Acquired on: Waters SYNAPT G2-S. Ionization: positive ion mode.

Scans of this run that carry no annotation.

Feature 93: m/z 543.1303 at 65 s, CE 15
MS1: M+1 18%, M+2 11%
- 136.0647 -- 1
- 169.1337 -- 1
- 180.9045 -- 1
- 196.0177 -- 1
- 293.8419 -- 1
- 300.0757 -- 1
- 325.9257 -- 1
- 344.9182 -- 1
- 356.0238 -- 1
- 358.2950 -- 1
- 403.9893 -- 1
- 409.9782 -- 1
- 423.9807 -- 1
- 445.9616 -- 1
- 445.9879 -- 1
- 543.1302 -- 100

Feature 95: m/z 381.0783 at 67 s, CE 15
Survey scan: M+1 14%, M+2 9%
- 111.0021 -- 30
- 130.0494 -- 27
- 134.0258 -- 66
- 136.0594 -- 100
- 147.0544 -- 30
- 171.0827 -- 31
- 180.9072 -- 32
- 181.9877 -- 32
- 185.1009 -- 66
- 196.0568 -- 27
- 216.9728 -- 26
- 220.0050 -- 31
- 220.9558 -- 27
- 239.0575 -- 30
- 250.1288 -- 44
- 337.3655 -- 28
- 338.1554 -- 30
- 381.0782 -- 40

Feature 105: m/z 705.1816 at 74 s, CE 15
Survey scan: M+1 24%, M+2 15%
- 136.0629 -- 1
- 157.0057 -- 1
- 157.0202 -- 1
- 157.9649 -- 1
- 250.0931 -- 1
- 298.0576 -- 1
- 316.2235 -- 1
- 365.1018 -- 1
- 392.0281 -- 2
- 439.0481 -- 1
- 440.2517 -- 1
- 513.4953 -- 1
- 561.4557 -- 1
- 580.9138 -- 1
- 638.7800 -- 1
- 641.4138 -- 1
- 690.0562 -- 1
- 705.1819 -- 100

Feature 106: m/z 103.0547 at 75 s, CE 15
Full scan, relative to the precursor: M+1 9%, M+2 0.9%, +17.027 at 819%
- 103.0516 -- 20
- 103.0558 -- 100

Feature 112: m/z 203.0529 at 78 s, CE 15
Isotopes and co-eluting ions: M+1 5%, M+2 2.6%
- 101.0143 -- 34
- 101.0200 -- 84
- 102.0188 -- 30
- 102.0467 -- 66
- 112.0222 -- 42
- 112.1120 -- 78
- 114.9993 -- 100
- 116.0739 -- 32
- 120.0826 -- 48
- 145.0740 -- 42
- 156.0622 -- 50
- 158.0282 -- 32
- 158.1273 -- 54
- 160.0740 -- 48
- 186.1108 -- 64
- 203.0557 -- 56

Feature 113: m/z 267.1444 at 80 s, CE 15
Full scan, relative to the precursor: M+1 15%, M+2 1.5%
- 120.0830 -- 12
- 122.0722 -- 80
- 123.0798 -- 100
- 124.0863 -- 43
- 136.0909 -- 10
- 139.0972 -- 13
- 151.0890 -- 9
- 182.0028 -- 70
- 184.0013 -- 28
- 192.1141 -- 13
- 193.1162 -- 8
- 209.1402 -- 51
- 209.9964 -- 10
- 221.1427 -- 12
- 228.0087 -- 21
- 237.1336 -- 31
- 239.1484 -- 34
- 267.1454 -- 50

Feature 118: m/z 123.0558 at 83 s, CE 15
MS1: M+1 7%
- 109.0380 -- 2
- 120.0799 -- 7
- 123.0555 -- 100

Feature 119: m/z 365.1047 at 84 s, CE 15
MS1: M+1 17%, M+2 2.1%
- 110.0362 -- 4
- 116.0199 -- 3
- 135.0318 -- 30
- 136.0603 -- 2
- 152.0575 -- 100
- 153.0596 -- 6
- 203.0523 -- 5
- 305.0870 -- 2
- 365.1058 -- 70

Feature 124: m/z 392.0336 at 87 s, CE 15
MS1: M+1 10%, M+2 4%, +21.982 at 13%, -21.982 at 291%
- 120.0832 -- 15
- 124.9376 -- 77
- 142.9477 -- 68
- 149.0229 -- 31
- 181.0110 -- 25
- 207.1112 -- 16
- 238.9682 -- 23
- 240.2645 -- 17
- 247.0500 -- 19
- 256.9771 -- 32
- 278.9252 -- 15
- 287.7655 -- 15
- 290.0836 -- 55
- 294.0445 -- 16
- 374.0201 -- 100
- 375.0335 -- 19
- 376.0284 -- 16
- 392.0328 -- 19

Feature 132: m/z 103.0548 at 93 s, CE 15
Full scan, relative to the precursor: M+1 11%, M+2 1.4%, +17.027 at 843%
- 103.0581 -- 100

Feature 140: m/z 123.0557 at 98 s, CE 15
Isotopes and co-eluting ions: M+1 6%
- 100.8519 -- 1
- 101.0682 -- 1
- 106.0285 -- 5
- 106.0319 -- 2
- 106.0488 -- 1
- 107.0548 -- 1
- 120.1460 -- 1
- 123.0557 -- 100

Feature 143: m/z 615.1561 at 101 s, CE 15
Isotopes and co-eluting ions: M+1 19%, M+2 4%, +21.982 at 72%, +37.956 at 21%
- 130.0503 -- 22
- 131.0454 -- 20
- 177.0332 -- 28
- 179.0290 -- 10
- 185.0383 -- 26
- 186.0421 -- 10
- 199.0712 -- 11
- 231.0434 -- 100
- 232.0459 -- 51
- 233.0396 -- 46
- 235.0209 -- 13
- 236.0220 -- 9
- 237.0158 -- 14
- 288.0651 -- 11
- 355.0733 -- 20
- 356.0759 -- 25
- 357.0707 -- 42
- 486.1105 -- 12

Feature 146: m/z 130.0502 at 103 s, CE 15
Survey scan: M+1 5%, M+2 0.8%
- 100.0879 -- 22
- 104.0855 -- 26
- 106.0482 -- 40
- 106.8861 -- 26
- 107.8518 -- 90
- 109.8483 -- 100
- 111.0221 -- 56
- 117.0568 -- 44
- 118.9132 -- 25
- 126.0417 -- 22
- 127.1527 -- 26

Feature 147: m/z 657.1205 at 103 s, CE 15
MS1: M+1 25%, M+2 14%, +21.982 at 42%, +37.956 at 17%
- 189.0244 -- 32
- 217.0561 -- 6
- 220.9952 -- 6
- 223.0125 -- 5
- 225.0246 -- 6
- 254.9819 -- 7
- 273.0444 -- 8
- 300.0553 -- 16
- 301.0391 -- 21
- 318.0663 -- 26
- 332.0276 -- 9
- 350.0392 -- 15
- 352.0521 -- 9
- 384.0261 -- 26
- 399.0362 -- 14
- 528.0776 -- 37
- 529.0791 -- 6
- 657.1198 -- 100

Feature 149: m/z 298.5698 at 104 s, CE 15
- 130.0480 -- 55
- 136.0636 -- 36
- 137.0717 -- 48
- 142.0340 -- 25
- 148.0895 -- 53
- 149.0442 -- 33
- 151.0957 -- 26
- 154.0470 -- 39
- 156.0625 -- 47
- 161.0722 -- 33
- 165.0670 -- 100
- 181.0604 -- 28
- 189.0593 -- 29
- 193.0633 -- 28
- 211.0718 -- 44
- 212.0741 -- 54
- 225.9707 -- 45
- 257.0748 -- 98

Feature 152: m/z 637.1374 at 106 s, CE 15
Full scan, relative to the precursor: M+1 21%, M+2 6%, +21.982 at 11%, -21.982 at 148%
- 233.0029 -- 12
- 234.9987 -- 12
- 251.0633 -- 15
- 278.0748 -- 28
- 279.0587 -- 13
- 279.0757 -- 12
- 362.0443 -- 22
- 363.0487 -- 18
- 364.0414 -- 30
- 377.0556 -- 29
- 378.0575 -- 30
- 379.0522 -- 39
- 506.0921 -- 14
- 506.1013 -- 9
- 507.1005 -- 49
- 508.0945 -- 68
- 509.0927 -- 11
- 637.1395 -- 100

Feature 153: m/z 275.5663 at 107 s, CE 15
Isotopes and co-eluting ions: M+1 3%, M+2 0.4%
- 108.0462 -- 9
- 112.0200 -- 9
- 116.0170 -- 12
- 127.0571 -- 8
- 128.0623 -- 12
- 140.0151 -- 12
- 140.0196 -- 10
- 142.0328 -- 21
- 153.0698 -- 14
- 169.0399 -- 9
- 171.0353 -- 21
- 173.0523 -- 27
- 183.0350 -- 11
- 201.0438 -- 100
- 201.0489 -- 87
- 205.1341 -- 8
- 219.0575 -- 29
- 239.8018 -- 8

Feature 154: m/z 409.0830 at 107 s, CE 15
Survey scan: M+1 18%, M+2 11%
- 107.0604 -- 4
- 109.0767 -- 2
- 113.0169 -- 3
- 139.0331 -- 6
- 153.0663 -- 6
- 155.0835 -- 3
- 159.0216 -- 6
- 185.0380 -- 43
- 186.0413 -- 5
- 187.0338 -- 2
- 199.0700 -- 6
- 231.0430 -- 100
- 232.0435 -- 3
- 232.0499 -- 4
- 233.0423 -- 6

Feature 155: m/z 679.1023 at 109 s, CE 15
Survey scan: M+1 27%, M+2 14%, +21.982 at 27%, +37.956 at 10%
- 225.0249 -- 4
- 253.0189 -- 4
- 265.0147 -- 7
- 322.0367 -- 6
- 340.0498 -- 32
- 341.0531 -- 8
- 372.0182 -- 38
- 373.0235 -- 5
- 374.0357 -- 46
- 375.0375 -- 5
- 406.0089 -- 46
- 407.0104 -- 5
- 408.0050 -- 5
- 421.0184 -- 4
- 550.0552 -- 18
- 551.0633 -- 5
- 661.0930 -- 7
- 679.1022 -- 100

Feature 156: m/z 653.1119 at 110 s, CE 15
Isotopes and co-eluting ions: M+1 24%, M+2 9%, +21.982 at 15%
- 189.0255 -- 39
- 254.9832 -- 17
- 300.0590 -- 8
- 301.0390 -- 28
- 318.0674 -- 32
- 332.0294 -- 17
- 350.0401 -- 15
- 352.0561 -- 13
- 380.0201 -- 9
- 384.0250 -- 47
- 399.0418 -- 10
- 522.0710 -- 10
- 523.0720 -- 33
- 524.0584 -- 15
- 524.0671 -- 39
- 528.0817 -- 42
- 653.1025 -- 49
- 653.1158 -- 100

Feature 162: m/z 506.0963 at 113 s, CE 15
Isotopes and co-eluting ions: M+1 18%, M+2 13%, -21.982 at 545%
- 177.0625 -- 12
- 209.0553 -- 4
- 221.0522 -- 4
- 233.0042 -- 29
- 251.0668 -- 19
- 257.0096 -- 4
- 274.0316 -- 4
- 278.0711 -- 7
- 278.0760 -- 14
- 320.0284 -- 12
- 320.0374 -- 8
- 347.0932 -- 5
- 362.0515 -- 4
- 377.0549 -- 100
- 378.0553 -- 7
- 379.0501 -- 5
- 449.0788 -- 4
- 506.0941 -- 82

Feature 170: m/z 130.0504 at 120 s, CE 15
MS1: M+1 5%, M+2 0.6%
- 101.1288 -- 26
- 103.9336 -- 30
- 104.1326 -- 43
- 104.9993 -- 33
- 114.9137 -- 51
- 117.8574 -- 32
- 117.9811 -- 56
- 119.9821 -- 33
- 122.0352 -- 100
- 124.0620 -- 95
- 124.9351 -- 56

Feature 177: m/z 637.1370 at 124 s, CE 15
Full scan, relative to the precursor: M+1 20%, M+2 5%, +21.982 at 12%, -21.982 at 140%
- 233.0030 -- 15
- 234.9990 -- 10
- 251.0617 -- 10
- 278.0743 -- 19
- 279.0580 -- 16
- 296.0840 -- 14
- 322.0312 -- 8
- 362.0445 -- 19
- 363.0471 -- 27
- 364.0411 -- 30
- 377.0550 -- 21
- 378.0586 -- 22
- 379.0515 -- 33
- 506.0953 -- 13
- 507.0984 -- 39
- 508.0948 -- 57
- 509.0953 -- 12
- 637.1353 -- 100

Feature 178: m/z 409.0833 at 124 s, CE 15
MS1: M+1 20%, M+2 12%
- 107.0606 -- 3
- 113.0189 -- 5
- 139.0332 -- 9
- 153.0651 -- 5
- 155.0824 -- 5
- 159.0213 -- 4
- 185.0380 -- 50
- 186.0413 -- 3
- 199.0706 -- 3
- 231.0434 -- 100
- 232.0453 -- 9
- 233.0432 -- 2

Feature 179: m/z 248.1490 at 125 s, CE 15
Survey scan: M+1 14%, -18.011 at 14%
- 107.0492 -- 18
- 124.9460 -- 25
- 138.0552 -- 51
- 144.0997 -- 100
- 148.9120 -- 23
- 150.0564 -- 77
- 152.9355 -- 18
- 163.0854 -- 33
- 172.0733 -- 24
- 185.0783 -- 15
- 189.0791 -- 27
- 192.0292 -- 15
- 198.9108 -- 21
- 221.1376 -- 26
- 230.1377 -- 31
- 231.1217 -- 17
- 248.1479 -- 29
- 248.1527 -- 39

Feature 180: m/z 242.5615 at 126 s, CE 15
- 110.0738 -- 47
- 116.0136 -- 76
- 136.9055 -- 59
- 140.1038 -- 100
- 141.0471 -- 88
- 143.0358 -- 66
- 143.0505 -- 56
- 143.9713 -- 51
- 145.0460 -- 54
- 158.0281 -- 53
- 165.0322 -- 96
- 169.0448 -- 82
- 193.9831 -- 41
- 200.0241 -- 76
- 208.0577 -- 51
- 214.1053 -- 59
- 228.0527 -- 44
- 236.8251 -- 62

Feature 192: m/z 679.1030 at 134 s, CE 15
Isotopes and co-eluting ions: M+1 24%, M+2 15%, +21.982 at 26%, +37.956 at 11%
- 174.0150 -- 4
- 213.0232 -- 4
- 217.0569 -- 3
- 239.0018 -- 3
- 322.0404 -- 7
- 323.0201 -- 3
- 340.0482 -- 39
- 341.0542 -- 6
- 372.0201 -- 39
- 373.0204 -- 5
- 374.0352 -- 40
- 406.0079 -- 42
- 408.0038 -- 6
- 550.0544 -- 10
- 550.0709 -- 6
- 551.0589 -- 3
- 661.0886 -- 4
- 679.1022 -- 100

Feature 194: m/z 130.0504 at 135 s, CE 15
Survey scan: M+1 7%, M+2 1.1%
- 101.9411 -- 100
- 105.1053 -- 76
- 106.0824 -- 85
- 109.8515 -- 30
- 113.8786 -- 46
- 116.8657 -- 33
- 117.0603 -- 56
- 117.9011 -- 52
- 118.0603 -- 43
- 127.9645 -- 76

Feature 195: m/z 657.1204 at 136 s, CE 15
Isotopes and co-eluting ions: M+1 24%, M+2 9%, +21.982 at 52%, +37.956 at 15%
- 189.0246 -- 39
- 217.0571 -- 7
- 220.9969 -- 11
- 225.0248 -- 8
- 254.9851 -- 14
- 273.0462 -- 11
- 300.0554 -- 15
- 301.0404 -- 24
- 305.0181 -- 8
- 318.0664 -- 21
- 332.0280 -- 11
- 350.0397 -- 11
- 352.0525 -- 13
- 384.0238 -- 25
- 384.0311 -- 14
- 399.0347 -- 19
- 528.0806 -- 40
- 657.1188 -- 100

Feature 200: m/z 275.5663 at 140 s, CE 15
- 111.0505 -- 4
- 112.0411 -- 8
- 120.0794 -- 7
- 138.0526 -- 5
- 142.0326 -- 8
- 154.1147 -- 4
- 171.0318 -- 5
- 173.0508 -- 10
- 182.0632 -- 5
- 183.0365 -- 11
- 191.1402 -- 5
- 201.0466 -- 100
- 211.0704 -- 4
- 212.1277 -- 17
- 230.1382 -- 28
- 230.1457 -- 5
- 231.1401 -- 7
- 243.0409 -- 6

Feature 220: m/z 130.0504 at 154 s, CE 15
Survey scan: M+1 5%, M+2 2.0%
- 100.5881 -- 100
- 112.1143 -- 83
- 112.9626 -- 88

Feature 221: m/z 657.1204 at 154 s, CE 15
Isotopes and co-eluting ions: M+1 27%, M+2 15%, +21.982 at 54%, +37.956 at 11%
- 174.0138 -- 5
- 189.0239 -- 35
- 223.0107 -- 7
- 225.0249 -- 7
- 254.9852 -- 15
- 273.0427 -- 6
- 300.0549 -- 15
- 301.0399 -- 22
- 318.0625 -- 16
- 318.0711 -- 12
- 332.0316 -- 6
- 350.0399 -- 10
- 352.0540 -- 10
- 384.0247 -- 29
- 399.0364 -- 14
- 528.0806 -- 43
- 639.1106 -- 5
- 657.1204 -- 100

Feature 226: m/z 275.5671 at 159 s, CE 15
- 107.0495 -- 4
- 120.0834 -- 5
- 128.0641 -- 4
- 133.0221 -- 4
- 133.0998 -- 3
- 134.8936 -- 3
- 136.9655 -- 3
- 143.0567 -- 3
- 170.0312 -- 3
- 171.0380 -- 6
- 173.0537 -- 12
- 182.1794 -- 3
- 183.0342 -- 8
- 186.9682 -- 3
- 196.8631 -- 4
- 201.0468 -- 100
- 220.0279 -- 2
- 231.1415 -- 4

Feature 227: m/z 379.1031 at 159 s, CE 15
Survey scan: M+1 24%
- 103.0515 -- 50
- 106.0151 -- 33
- 110.0610 -- 25
- 112.0440 -- 29
- 142.0337 -- 56
- 144.0123 -- 31
- 162.0932 -- 34
- 181.0103 -- 100
- 185.0354 -- 40
- 191.9709 -- 87
- 191.9782 -- 32
- 199.0672 -- 33
- 207.1118 -- 28
- 212.0897 -- 32
- 231.0411 -- 44
- 249.9749 -- 30
- 249.9818 -- 42
- 250.9873 -- 51

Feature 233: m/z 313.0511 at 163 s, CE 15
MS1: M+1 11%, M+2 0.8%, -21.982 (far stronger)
- 135.0924 -- 2
- 142.0375 -- 2
- 150.1250 -- 2
- 181.0096 -- 100
- 182.0042 -- 4
- 182.0130 -- 10
- 182.0174 -- 2
- 217.1208 -- 3
- 313.0539 -- 2

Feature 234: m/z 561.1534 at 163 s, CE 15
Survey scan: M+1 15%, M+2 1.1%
- 159.0279 -- 100
- 160.0306 -- 38
- 161.0314 -- 3
- 291.0690 -- 39
- 292.0717 -- 34
- 293.0733 -- 12

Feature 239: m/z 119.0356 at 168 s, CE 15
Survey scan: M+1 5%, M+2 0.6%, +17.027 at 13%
- 103.0548 -- 100
- 105.0579 -- 20
- 119.0357 -- 49

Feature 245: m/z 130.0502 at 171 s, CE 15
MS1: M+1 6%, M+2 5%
- 119.1552 -- 100

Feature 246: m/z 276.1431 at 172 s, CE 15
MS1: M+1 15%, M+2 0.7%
- 105.0319 -- 4
- 112.0393 -- 4
- 140.1104 -- 4
- 170.0290 -- 4
- 171.0342 -- 7
- 171.0393 -- 5
- 172.0416 -- 3
- 173.0494 -- 3
- 173.0554 -- 11
- 174.0527 -- 3
- 183.0316 -- 4
- 183.0374 -- 17
- 192.9800 -- 4
- 201.0466 -- 100
- 208.9759 -- 3
- 221.0141 -- 4
- 230.1441 -- 3
- 234.0912 -- 4

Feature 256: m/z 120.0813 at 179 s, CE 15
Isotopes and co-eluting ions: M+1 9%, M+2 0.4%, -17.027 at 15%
- 103.0544 -- 100
- 118.0696 -- 8
- 120.0803 -- 48

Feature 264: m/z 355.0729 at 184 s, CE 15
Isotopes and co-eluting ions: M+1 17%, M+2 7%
- 100.0226 -- 56
- 116.9019 -- 56
- 120.0555 -- 46
- 131.0446 -- 88
- 131.9901 -- 64
- 142.0886 -- 46
- 142.9048 -- 43
- 155.0412 -- 49
- 181.0936 -- 68
- 206.9648 -- 69
- 225.0649 -- 58
- 226.0002 -- 58
- 235.0221 -- 55
- 250.9803 -- 80
- 254.1666 -- 46
- 254.8503 -- 60
- 284.1241 -- 100
- 294.9626 -- 60

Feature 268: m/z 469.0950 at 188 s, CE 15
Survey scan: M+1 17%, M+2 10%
- 108.0435 -- 2
- 116.0159 -- 3
- 122.0259 -- 2
- 131.0443 -- 3
- 136.0620 -- 4
- 155.0837 -- 2
- 175.0034 -- 10
- 185.1599 -- 3
- 209.1437 -- 2
- 211.1266 -- 2
- 215.1371 -- 3
- 231.0410 -- 5
- 251.1061 -- 3
- 265.0288 -- 3
- 315.1653 -- 7
- 342.0551 -- 3
- 386.2021 -- 4
- 469.0947 -- 100

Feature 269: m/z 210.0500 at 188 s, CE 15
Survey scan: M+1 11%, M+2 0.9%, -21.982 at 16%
- 106.0381 -- 19
- 120.0469 -- 11
- 122.0739 -- 13
- 129.1009 -- 20
- 132.9044 -- 100
- 133.9020 -- 12
- 136.9059 -- 10
- 146.0575 -- 23
- 149.9087 -- 20
- 151.8978 -- 16
- 164.0414 -- 13
- 166.9311 -- 14
- 167.9128 -- 14
- 169.9069 -- 11
- 183.0719 -- 10
- 195.9320 -- 12
- 206.8192 -- 10
- 210.0526 -- 38

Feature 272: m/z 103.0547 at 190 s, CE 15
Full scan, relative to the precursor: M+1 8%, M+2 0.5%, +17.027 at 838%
- 101.0241 -- 15
- 103.0552 -- 100

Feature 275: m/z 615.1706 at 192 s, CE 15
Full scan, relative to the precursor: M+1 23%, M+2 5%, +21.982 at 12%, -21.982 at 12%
- 131.0457 -- 11
- 159.0278 -- 27
- 181.0592 -- 9
- 185.0418 -- 16
- 187.0311 -- 8
- 210.0490 -- 17
- 231.0394 -- 18
- 232.0462 -- 10
- 258.1363 -- 8
- 276.1423 -- 23
- 347.0981 -- 15
- 355.0697 -- 11
- 357.0671 -- 13
- 365.1047 -- 13
- 410.0918 -- 8
- 479.1358 -- 98
- 480.1408 -- 11
- 615.1725 -- 100

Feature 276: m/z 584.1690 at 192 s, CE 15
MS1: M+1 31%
- 136.0611 -- 9
- 210.0508 -- 100
- 211.0522 -- 12
- 258.9665 -- 2
- 397.1063 -- 4
- 398.1140 -- 2
- 428.0373 -- 4
- 584.1688 -- 8

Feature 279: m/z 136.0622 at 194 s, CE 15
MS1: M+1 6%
- 107.0496 -- 4
- 108.0404 -- 2
- 110.0332 -- 8
- 110.0391 -- 6
- 114.1535 -- 3
- 115.9386 -- 3
- 119.0357 -- 100
- 119.0884 -- 2
- 119.1012 -- 2
- 120.0363 -- 5
- 128.9400 -- 4
- 136.0622 -- 55

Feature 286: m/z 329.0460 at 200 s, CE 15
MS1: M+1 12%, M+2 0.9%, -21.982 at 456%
- 117.0579 -- 4
- 130.0500 -- 14
- 137.0840 -- 3
- 139.0851 -- 4
- 175.1233 -- 6
- 176.1233 -- 4
- 197.0043 -- 100
- 198.0034 -- 3
- 199.0704 -- 3
- 206.9587 -- 3
- 231.0431 -- 3
- 234.1262 -- 3
- 235.0958 -- 3
- 245.1127 -- 3
- 249.8306 -- 7
- 272.8299 -- 6
- 315.1417 -- 3
- 329.0455 -- 80

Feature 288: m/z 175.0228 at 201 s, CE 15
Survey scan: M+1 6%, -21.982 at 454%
- 108.0316 -- 15
- 119.0869 -- 13
- 124.8994 -- 14
- 130.0680 -- 28
- 133.0485 -- 23
- 136.9079 -- 22
- 143.0724 -- 13
- 147.9969 -- 100
- 148.9908 -- 22

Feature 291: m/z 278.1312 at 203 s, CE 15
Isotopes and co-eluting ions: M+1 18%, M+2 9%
- 110.0717 -- 4
- 120.0450 -- 9
- 122.0714 -- 25
- 123.0795 -- 18
- 125.0166 -- 19
- 130.0690 -- 4
- 137.0848 -- 4
- 149.9045 -- 4
- 171.0369 -- 5
- 173.0475 -- 4
- 173.0523 -- 12
- 183.0337 -- 5
- 201.0456 -- 100
- 202.0478 -- 9
- 219.0560 -- 14
- 219.0618 -- 9
- 229.1128 -- 4
- 249.1350 -- 5

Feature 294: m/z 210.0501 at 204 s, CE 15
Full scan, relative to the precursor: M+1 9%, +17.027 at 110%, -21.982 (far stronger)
- 103.0559 -- 37
- 122.9472 -- 33
- 123.0490 -- 29
- 130.0639 -- 40
- 131.0700 -- 100
- 132.9034 -- 82
- 134.9007 -- 37
- 136.9028 -- 30
- 141.1528 -- 37
- 149.9046 -- 71
- 151.0377 -- 57
- 151.8967 -- 62
- 152.0610 -- 43
- 164.0528 -- 32
- 169.9075 -- 33
- 187.9186 -- 51
- 203.0080 -- 32
- 210.0521 -- 38

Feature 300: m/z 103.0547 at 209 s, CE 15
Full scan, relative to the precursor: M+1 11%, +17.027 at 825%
- 103.1291 -- 100

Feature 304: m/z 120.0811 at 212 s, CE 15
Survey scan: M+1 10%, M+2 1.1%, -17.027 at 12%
- 103.0542 -- 100
- 118.0651 -- 9
- 120.0826 -- 54

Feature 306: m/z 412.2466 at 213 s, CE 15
- 127.0866 -- 4
- 130.0866 -- 4
- 136.0629 -- 100
- 140.0363 -- 5
- 155.0826 -- 4
- 183.1233 -- 5
- 187.0135 -- 5
- 188.0605 -- 4
- 213.1207 -- 5
- 232.0826 -- 10
- 244.0898 -- 5
- 249.0656 -- 12
- 250.0861 -- 5
- 284.1046 -- 4
- 312.7023 -- 6
- 320.1997 -- 5
- 406.1793 -- 10
- 412.2424 -- 7

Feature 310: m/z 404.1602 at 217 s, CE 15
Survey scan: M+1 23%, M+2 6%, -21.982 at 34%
- 148.0075 -- 19
- 149.0127 -- 6
- 150.0036 -- 4
- 162.0219 -- 4
- 164.0020 -- 28
- 165.0089 -- 21
- 191.9971 -- 44
- 192.0569 -- 21
- 207.0800 -- 41
- 208.0798 -- 4
- 245.0934 -- 10
- 251.0710 -- 5
- 271.0893 -- 7
- 301.0958 -- 20
- 317.0919 -- 100
- 318.0934 -- 10
- 318.1008 -- 7
- 404.1616 -- 17

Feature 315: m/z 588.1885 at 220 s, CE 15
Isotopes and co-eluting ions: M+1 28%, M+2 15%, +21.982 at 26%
- 110.0732 -- 6
- 115.0224 -- 7
- 122.0723 -- 55
- 123.0812 -- 10
- 162.0217 -- 9
- 167.0907 -- 9
- 179.0485 -- 23
- 231.0445 -- 8
- 281.1067 -- 10
- 283.1228 -- 21
- 288.0635 -- 31
- 300.1129 -- 15
- 315.0945 -- 53
- 316.0982 -- 10
- 459.1466 -- 100
- 460.1416 -- 12
- 460.1529 -- 17
- 588.1873 -- 81

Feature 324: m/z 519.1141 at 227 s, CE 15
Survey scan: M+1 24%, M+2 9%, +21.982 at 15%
- 145.0635 -- 6
- 184.0054 -- 7
- 194.0404 -- 5
- 201.0629 -- 5
- 270.0845 -- 6
- 297.0462 -- 7
- 304.0647 -- 21
- 304.0739 -- 49
- 315.0656 -- 8
- 338.0979 -- 22
- 381.0661 -- 5
- 386.8280 -- 5
- 428.3400 -- 5
- 432.6536 -- 5
- 475.1235 -- 100
- 475.1333 -- 23
- 476.1286 -- 13
- 477.1231 -- 6

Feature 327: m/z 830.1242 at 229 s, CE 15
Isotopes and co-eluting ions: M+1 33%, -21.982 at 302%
- 226.9676 -- 9
- 227.9732 -- 2
- 440.0557 -- 2
- 461.0853 -- 2
- 465.0497 -- 4
- 465.0596 -- 3
- 483.0635 -- 100
- 484.0660 -- 22
- 830.1171 -- 11
- 830.1351 -- 10

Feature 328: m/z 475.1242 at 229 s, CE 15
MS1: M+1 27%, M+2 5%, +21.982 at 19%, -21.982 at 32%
- 108.0448 -- 12
- 113.0168 -- 11
- 129.1021 -- 9
- 138.0535 -- 19
- 185.0367 -- 12
- 194.0415 -- 9
- 199.0709 -- 26
- 251.1447 -- 10
- 255.8629 -- 9
- 256.0201 -- 9
- 270.0822 -- 10
- 283.6895 -- 13
- 293.7240 -- 13
- 298.0603 -- 12
- 304.0746 -- 45
- 338.0924 -- 19
- 375.0416 -- 10
- 475.1211 -- 100

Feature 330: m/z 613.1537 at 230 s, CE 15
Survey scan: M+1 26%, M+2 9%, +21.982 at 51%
- 113.0357 -- 16
- 131.0220 -- 9
- 131.0467 -- 9
- 153.0674 -- 13
- 162.0219 -- 13
- 177.0334 -- 27
- 181.0593 -- 11
- 185.0395 -- 25
- 186.0237 -- 10
- 231.0421 -- 100
- 232.0409 -- 17
- 235.0182 -- 9
- 254.9886 -- 11
- 257.0773 -- 11
- 355.0703 -- 22
- 392.0420 -- 10
- 571.2261 -- 19
- 587.3141 -- 12

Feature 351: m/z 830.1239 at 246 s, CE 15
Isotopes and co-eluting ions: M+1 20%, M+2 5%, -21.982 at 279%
- 226.9700 -- 5
- 250.0950 -- 3
- 381.1128 -- 3
- 461.0792 -- 2
- 465.0504 -- 4
- 483.0635 -- 100
- 484.0587 -- 9
- 484.0693 -- 19
- 485.0720 -- 3
- 830.1227 -- 17

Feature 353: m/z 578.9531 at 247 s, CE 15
- 110.0713 -- 100
- 120.0831 -- 46
- 127.0848 -- 40
- 130.0484 -- 62
- 147.0753 -- 52
- 363.1873 -- 46
- 393.2006 -- 50
- 399.2473 -- 43
- 427.2436 -- 47
- 445.7348 -- 57
- 454.2500 -- 43
- 520.6251 -- 52
- 521.2698 -- 49
- 521.6022 -- 73
- 531.6320 -- 46
- 550.7512 -- 49
- 567.6095 -- 68
- 573.2836 -- 52

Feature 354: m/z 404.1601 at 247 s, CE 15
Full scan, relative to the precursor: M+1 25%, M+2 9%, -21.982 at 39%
- 130.0518 -- 10
- 136.0592 -- 8
- 148.0065 -- 34
- 164.0030 -- 36
- 165.0085 -- 6
- 175.0705 -- 6
- 191.9963 -- 30
- 192.0549 -- 28
- 193.0580 -- 8
- 199.0719 -- 22
- 207.0794 -- 33
- 245.0957 -- 35
- 301.0966 -- 28
- 317.0923 -- 100
- 318.0950 -- 22
- 356.0714 -- 7
- 362.0876 -- 9
- 404.1628 -- 12

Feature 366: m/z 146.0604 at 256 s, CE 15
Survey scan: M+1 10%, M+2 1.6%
- 117.0561 -- 70
- 118.0629 -- 59
- 118.0673 -- 100
- 119.0669 -- 17
- 120.0468 -- 30
- 127.0616 -- 13
- 143.1174 -- 29
- 144.0699 -- 19

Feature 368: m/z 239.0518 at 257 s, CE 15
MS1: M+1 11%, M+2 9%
- 112.8735 -- 52
- 116.0170 -- 55
- 121.0786 -- 60
- 134.0693 -- 100
- 134.9027 -- 70
- 138.8909 -- 51
- 140.0533 -- 52
- 147.0880 -- 52
- 149.0701 -- 55
- 156.8994 -- 84
- 162.0580 -- 64
- 175.9154 -- 54
- 178.9682 -- 57
- 184.8364 -- 61
- 203.9932 -- 69
- 207.7600 -- 69
- 223.1409 -- 60
- 235.1933 -- 79

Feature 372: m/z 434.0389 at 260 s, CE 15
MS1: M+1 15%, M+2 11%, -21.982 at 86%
- 110.0730 -- 4
- 132.0031 -- 3
- 195.9964 -- 19
- 213.0218 -- 16
- 214.0056 -- 4
- 217.0561 -- 5
- 225.0229 -- 5
- 227.0385 -- 4
- 253.0032 -- 4
- 265.0199 -- 3
- 274.0754 -- 5
- 296.0590 -- 4
- 296.9907 -- 5
- 322.0399 -- 6
- 340.0443 -- 7
- 340.0512 -- 16
- 372.0234 -- 4
- 434.0382 -- 100

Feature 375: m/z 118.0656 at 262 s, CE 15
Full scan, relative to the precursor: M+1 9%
- 103.0559 -- 7
- 116.0492 -- 7
- 116.0590 -- 4
- 118.0660 -- 100

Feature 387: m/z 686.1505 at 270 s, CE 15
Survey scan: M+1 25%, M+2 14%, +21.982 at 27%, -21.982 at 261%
- 315.0793 -- 40
- 316.0812 -- 7
- 333.0919 -- 10
- 347.0799 -- 11
- 403.0704 -- 16
- 413.0575 -- 27
- 429.1259 -- 13
- 459.1327 -- 52
- 460.1353 -- 14
- 476.1220 -- 7
- 557.1085 -- 57
- 558.1141 -- 11
- 559.1054 -- 9
- 588.1704 -- 34
- 588.1836 -- 13
- 589.1758 -- 12
- 668.1405 -- 10
- 686.1509 -- 100

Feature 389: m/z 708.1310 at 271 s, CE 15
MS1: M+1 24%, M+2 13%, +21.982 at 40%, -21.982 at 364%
- 332.0320 -- 6
- 333.0877 -- 25
- 334.0944 -- 5
- 417.0324 -- 4
- 435.0374 -- 39
- 436.0370 -- 4
- 437.0331 -- 7
- 458.2267 -- 4
- 459.1321 -- 4
- 477.1452 -- 5
- 522.0645 -- 5
- 579.0912 -- 13
- 582.1544 -- 6
- 606.1929 -- 5
- 610.1483 -- 6
- 610.1638 -- 7
- 690.1154 -- 4
- 708.1311 -- 100

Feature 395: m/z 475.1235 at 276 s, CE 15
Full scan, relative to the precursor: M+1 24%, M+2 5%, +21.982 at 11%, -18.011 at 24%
- 129.1019 -- 8
- 194.0408 -- 17
- 201.0629 -- 10
- 211.0675 -- 9
- 247.1288 -- 9
- 281.0723 -- 8
- 304.0726 -- 82
- 305.0753 -- 13
- 315.0579 -- 16
- 373.1658 -- 7
- 387.1042 -- 8
- 399.1300 -- 7
- 400.0991 -- 8
- 442.7409 -- 7
- 445.2309 -- 7
- 447.1706 -- 9
- 463.2378 -- 12
- 475.1236 -- 100

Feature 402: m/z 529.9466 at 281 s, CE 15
- 129.1045 -- 24
- 136.0626 -- 100
- 155.0808 -- 22
- 172.1148 -- 23
- 191.0936 -- 23
- 203.0443 -- 23
- 226.1532 -- 20
- 231.0729 -- 20
- 374.0216 -- 22
- 379.2519 -- 21
- 382.1752 -- 33
- 386.2440 -- 22
- 435.0380 -- 21
- 457.9282 -- 50
- 463.9228 -- 40
- 503.2307 -- 27
- 519.6046 -- 22
- 521.2658 -- 26

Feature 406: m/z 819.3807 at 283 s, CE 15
- 563.3661 -- 3
- 740.6865 -- 3
- 763.3533 -- 4
- 775.0295 -- 3
- 789.0443 -- 5
- 795.7234 -- 4
- 799.0444 -- 4
- 799.3598 -- 5
- 799.3763 -- 3
- 804.6932 -- 8
- 805.3851 -- 6
- 809.7023 -- 5
- 809.7206 -- 6
- 813.3740 -- 5
- 813.3953 -- 4
- 813.7189 -- 4
- 814.0507 -- 5
- 819.3831 -- 100

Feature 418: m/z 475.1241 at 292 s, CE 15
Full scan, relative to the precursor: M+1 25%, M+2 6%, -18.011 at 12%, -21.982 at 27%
- 110.0696 -- 8
- 154.0998 -- 6
- 184.0041 -- 11
- 192.0005 -- 6
- 194.0422 -- 14
- 201.0656 -- 11
- 249.0615 -- 10
- 270.0872 -- 6
- 298.1409 -- 6
- 304.0714 -- 56
- 304.0774 -- 16
- 305.0781 -- 12
- 315.0591 -- 10
- 326.0848 -- 6
- 338.0965 -- 6
- 341.1305 -- 8
- 380.7068 -- 6
- 475.1206 -- 100

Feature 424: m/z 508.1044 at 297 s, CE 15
- 119.0319 -- 7
- 120.0801 -- 10
- 129.1008 -- 14
- 136.0626 -- 100
- 137.0601 -- 9
- 179.0284 -- 7
- 250.0923 -- 14
- 271.8317 -- 7
- 280.1471 -- 11
- 293.0998 -- 12
- 297.0812 -- 7
- 405.2346 -- 8
- 412.2686 -- 7
- 438.1588 -- 7
- 450.0205 -- 6
- 459.1315 -- 20
- 473.4375 -- 7
- 486.7328 -- 8
